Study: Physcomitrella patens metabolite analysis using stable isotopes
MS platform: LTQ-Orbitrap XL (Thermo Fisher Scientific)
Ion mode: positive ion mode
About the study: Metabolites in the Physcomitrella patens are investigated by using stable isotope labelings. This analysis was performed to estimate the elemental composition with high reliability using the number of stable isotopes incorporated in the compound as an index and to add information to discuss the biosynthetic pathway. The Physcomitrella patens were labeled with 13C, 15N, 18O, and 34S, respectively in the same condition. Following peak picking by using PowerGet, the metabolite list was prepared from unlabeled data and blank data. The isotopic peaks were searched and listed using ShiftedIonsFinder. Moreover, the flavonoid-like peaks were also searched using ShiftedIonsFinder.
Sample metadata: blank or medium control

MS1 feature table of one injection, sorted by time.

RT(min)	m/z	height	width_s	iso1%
40.40	579.357	3.4e3	53	-
40.40	360.202	3.4e3	209	-
40.40	521.352	3.3e3	111	-
40.40	328.248	3.2e3	45	-
40.48	432.238	1.1e4	16	-
40.48	464.395	9.6e3	108	-
40.48	561.387	8.2e3	66	-
40.53	390.249	1.9e4	490	24
40.53	407.338	6.6e3	234	-
40.53	607.445	5.4e3	55	-
40.53	344.280	5.1e3	58	-
40.53	307.010	3.7e3	164	-
40.53	580.333	3.6e3	21	-
40.57	480.281	1.6e4	87	23
40.57	633.472	7.2e3	74	-
40.62	449.294	6.2e3	445	-
40.62	505.320	3.8e3	95	-
40.66	584.474	6.3e3	32	-
40.66	607.438	5.0e3	18	-
40.66	532.347	4.2e3	47	-
40.66	498.291	3.5e3	127	-
40.70	523.331	4.7e3	543	-
40.75	664.429	4.7e3	48	-
40.79	460.233	1.3e4	11	-
40.79	301.285	4.1e3	13	-
40.79	708.455	3.8e3	18	-
40.79	463.310	3.4e3	13	-
40.79	632.365	3.3e3	37	-
40.84	400.270	3.4e3	21	-
40.88	610.344	3.6e3	29	-
40.92	432.238	1.2e4	11	-
40.92	353.145	4.3e3	95	-
40.97	798.544	7.3e3	29	-
40.97	502.338	7.2e3	805	-
40.97	846.652	4.5e3	153	-
40.97	405.268	4.3e3	55	-
40.97	414.285	3.8e3	146	-
40.97	539.326	3.5e3	45	-
41.01	646.417	3.5e3	24	-
41.06	885.593	5.5e3	34	-
